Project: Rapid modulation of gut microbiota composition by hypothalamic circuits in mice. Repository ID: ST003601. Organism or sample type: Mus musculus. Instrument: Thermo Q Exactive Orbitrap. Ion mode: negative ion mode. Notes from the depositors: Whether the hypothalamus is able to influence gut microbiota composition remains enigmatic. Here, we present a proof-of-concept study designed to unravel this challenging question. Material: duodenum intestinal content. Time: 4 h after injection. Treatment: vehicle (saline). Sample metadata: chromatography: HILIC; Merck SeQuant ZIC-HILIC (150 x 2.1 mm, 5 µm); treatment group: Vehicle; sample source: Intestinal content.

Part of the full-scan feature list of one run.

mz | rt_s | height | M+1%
228.9991 | 1107 | 1.9e5 | -
144.9929 | 1107 | 8.5e4 | -
170.9453 | 1111 | 4.5e4 | -
165.0568 | 1111 | 3.7e4 | -
159.9874 | 1111 | 3.0e4 | -
144.0466 | 1111 | 2.6e4 | -
148.0449 | 1114 | 1.9e5 | -
401.2911 | 1114 | 1.6e5 | -
182.9977 | 1114 | 1.2e5 | -
118.9053 | 1114 | 6.7e4 | -
185.0131 | 1114 | 4.9e4 | -
148.9812 | 1114 | 3.4e4 | -
260.1362 | 1117 | 1.5e5 | -
91.0217 | 1117 | 6.6e4 | -
172.9423 | 1117 | 5.1e4 | -
217.9925 | 1117 | 3.1e4 | -
90.9921 | 1120 | 1.0e5 | -
157.0377 | 1124 | 4.7e4 | -
114.0573 | 1124 | 4.3e4 | -
271.2277 | 1124 | 3.6e4 | -
185.0575 | 1124 | 3.4e4 | -
172.0626 | 1124 | 3.2e4 | -
437.2907 | 1124 | 2.3e4 | -
216.1357 | 1127 | 5.0e4 | -
248.0777 | 1127 | 4.7e4 | -
232.9321 | 1127 | 4.0e4 | -
236.9538 | 1127 | 3.8e4 | -
259.8159 | 1130 | 7.2e4 | -
114.9911 | 1130 | 7.0e4 | -
159.9664 | 1130 | 4.4e4 | -
173.0940 | 1130 | 4.3e4 | -
220.9627 | 1130 | 4.2e4 | -
159.0674 | 1130 | 4.1e4 | -
453.3044 | 1130 | 4.1e4 | -
172.0988 | 1130 | 3.5e4 | -
206.0675 | 1130 | 3.0e4 | -
126.0321 | 1133 | 1.0e5 | -
182.9807 | 1133 | 8.1e4 | -
136.9110 | 1133 | 4.0e4 | -
232.1304 | 1136 | 1.5e5 | -
91.0128 | 1136 | 1.4e5 | -
88.0045 | 1136 | 5.0e4 | -
129.0320 | 1136 | 3.3e4 | -
162.0571 | 1136 | 2.9e4 | -
91.0273 | 1140 | 4.2e5 | -
91.0117 | 1140 | 1.8e5 | -
146.0292 | 1143 | 5.4e4 | -
158.0469 | 1143 | 5.4e4 | -
186.0781 | 1143 | 3.6e4 | -
163.9299 | 1143 | 2.7e4 | -
304.2361 | 1143 | 2.6e4 | -
73.9704 | 1143 | 2.3e4 | -
228.9991 | 1146 | 1.5e5 | -
124.9852 | 1146 | 6.0e4 | -
248.9604 | 1149 | 1.2e5 | -
265.9505 | 1149 | 5.3e4 | -
127.0414 | 1149 | 2.6e4 | -
170.8343 | 1153 | 5.0e5 | -
90.9818 | 1153 | 3.9e5 | -
168.8372 | 1153 | 3.3e5 | -
197.8528 | 1153 | 2.0e5 | -
174.8298 | 1153 | 1.1e5 | -
182.9982 | 1153 | 9.0e4 | -
187.0985 | 1153 | 7.2e4 | -
127.0050 | 1153 | 4.3e4 | -
138.8613 | 1153 | 2.7e4 | -
172.8309 | 1156 | 2.5e5 | -
195.8559 | 1156 | 1.7e5 | -
199.8506 | 1156 | 9.5e4 | -
152.9971 | 1156 | 3.7e4 | -
91.0270 | 1159 | 4.2e5 | -
201.8486 | 1159 | 4.0e4 | -
187.9351 | 1159 | 3.2e4 | -
169.0630 | 1159 | 2.4e4 | -
171.0786 | 1162 | 1.1e5 | -
295.2279 | 1162 | 5.8e4 | -
90.9836 | 1162 | 5.7e4 | -
114.0209 | 1162 | 3.6e4 | -
227.1404 | 1162 | 3.5e4 | -
197.8086 | 1166 | 2.1e5 | -
195.8115 | 1166 | 1.6e5 | -
102.0205 | 1166 | 1.4e5 | -
453.2853 | 1166 | 8.3e4 | -
155.8754 | 1166 | 4.7e4 | -
255.8220 | 1169 | 2.1e5 | -
143.8661 | 1169 | 1.4e5 | -
231.9438 | 1172 | 1.0e5 | -
154.0521 | 1172 | 3.4e4 | -
225.9270 | 1172 | 3.3e4 | -
216.8774 | 1175 | 8.3e5 | -
241.8992 | 1175 | 3.4e5 | -
243.8992 | 1175 | 1.7e5 | -
190.8594 | 1175 | 1.3e5 | -
122.8955 | 1175 | 1.2e5 | -
245.8947 | 1175 | 7.5e4 | -
187.8731 | 1175 | 6.4e4 | -
188.8955 | 1175 | 6.3e4 | -
209.9495 | 1175 | 5.9e4 | -
69.0095 | 1175 | 4.8e4 | -
316.9213 | 1175 | 4.4e4 | -
206.9223 | 1175 | 4.3e4 | -
226.9096 | 1175 | 3.1e4 | -
227.0666 | 1175 | 3.0e4 | -
91.0274 | 1178 | 4.3e5 | -
204.9251 | 1178 | 6.1e4 | -
153.0317 | 1178 | 4.5e4 | -
189.8707 | 1178 | 4.3e4 | -
131.0475 | 1178 | 3.7e4 | -
179.9037 | 1178 | 2.6e4 | -
154.9972 | 1178 | 2.5e4 | -
99.0095 | 1182 | 6.7e4 | -
170.8849 | 1182 | 3.0e4 | -
92.9287 | 1185 | 8.1e4 | -
90.9853 | 1185 | 6.8e4 | -
128.8793 | 1185 | 6.4e4 | -
116.9085 | 1185 | 4.9e4 | -
178.9213 | 1185 | 4.8e4 | -
191.8628 | 1185 | 4.5e4 | -
159.9663 | 1185 | 3.9e4 | -
265.8770 | 1185 | 3.5e4 | -
257.8192 | 1188 | 1.8e5 | -
212.8853 | 1188 | 1.7e5 | -
186.8984 | 1188 | 1.5e5 | -
168.8880 | 1188 | 8.9e4 | -
210.8678 | 1188 | 5.2e4 | -
172.9865 | 1188 | 3.9e4 | -
191.9294 | 1188 | 3.4e4 | -
186.8648 | 1188 | 3.0e4 | -
130.9312 | 1191 | 1.4e5 | -
224.9997 | 1191 | 7.4e4 | -
281.2483 | 1191 | 5.3e4 | -
174.0029 | 1194 | 2.9e5 | -
117.0571 | 1194 | 6.4e4 | -
297.2435 | 1194 | 4.4e4 | -
146.9841 | 1198 | 9.2e4 | -
313.0984 | 1198 | 7.8e4 | -
135.9221 | 1198 | 4.0e4 | -
88.0412 | 1201 | 4.4e4 | -
200.0936 | 1201 | 3.5e4 | -
271.2275 | 1201 | 3.2e4 | -
224.0781 | 1204 | 2.2e5 | -
144.0677 | 1204 | 7.7e4 | -
187.0985 | 1204 | 7.4e4 | -
74.0249 | 1204 | 5.2e4 | -
154.0586 | 1204 | 4.4e4 | -
178.0730 | 1204 | 4.1e4 | -
130.0633 | 1204 | 3.4e4 | -
91.0279 | 1207 | 4.1e5 | -
208.0831 | 1207 | 5.8e4 | -
189.0414 | 1207 | 5.5e4 | -
88.9886 | 1207 | 4.5e4 | -
142.9974 | 1207 | 3.2e4 | -
260.9160 | 1207 | 2.5e4 | -
90.9949 | 1210 | 1.1e5 | -
194.0829 | 1210 | 4.2e4 | -
343.8937 | 1210 | 3.6e4 | -
90.9805 | 1214 | 3.3e5 | -
182.9800 | 1214 | 7.1e4 | -
136.9110 | 1214 | 4.0e4 | -
240.9024 | 1217 | 6.0e4 | -
179.9037 | 1217 | 4.3e4 | -
185.8460 | 1217 | 4.2e4 | -
213.8837 | 1220 | 2.1e5 | -
189.9324 | 1220 | 1.6e5 | -
186.8649 | 1220 | 1.5e5 | -
215.8807 | 1220 | 1.2e5 | -
145.9429 | 1220 | 6.6e4 | -
90.9812 | 1226 | 4.3e5 | -
218.9828 | 1226 | 1.6e5 | -
310.9311 | 1226 | 1.2e5 | -
175.9603 | 1226 | 1.1e5 | -
321.9043 | 1226 | 8.4e4 | -
320.8866 | 1226 | 8.3e4 | -
276.9238 | 1226 | 6.3e4 | -
152.9968 | 1226 | 6.3e4 | -
235.9726 | 1226 | 5.4e4 | -
337.8769 | 1226 | 3.3e4 | -
248.0778 | 1226 | 3.2e4 | -
191.9471 | 1230 | 4.3e5 | -
68.9958 | 1230 | 3.1e5 | -
122.0260 | 1230 | 2.0e5 | -
304.9140 | 1230 | 1.7e5 | -
146.9623 | 1230 | 1.4e5 | -
178.9499 | 1230 | 5.4e4 | -
303.9596 | 1230 | 4.2e4 | -
220.9628 | 1230 | 3.9e4 | -
151.0412 | 1230 | 2.9e4 | -
172.8311 | 1233 | 9.1e4 | -
372.9015 | 1233 | 7.3e4 | -
281.2485 | 1233 | 3.8e4 | -
346.0558 | 1233 | 2.7e4 | -
225.9270 | 1236 | 2.1e5 | -
208.9364 | 1236 | 1.9e5 | -
168.8372 | 1236 | 1.5e5 | -
166.9253 | 1236 | 8.0e4 | -
232.9150 | 1236 | 6.1e4 | -
210.9321 | 1236 | 5.5e4 | -
327.9212 | 1236 | 4.7e4 | -
188.9726 | 1236 | 4.4e4 | -
242.9435 | 1239 | 3.5e5 | -
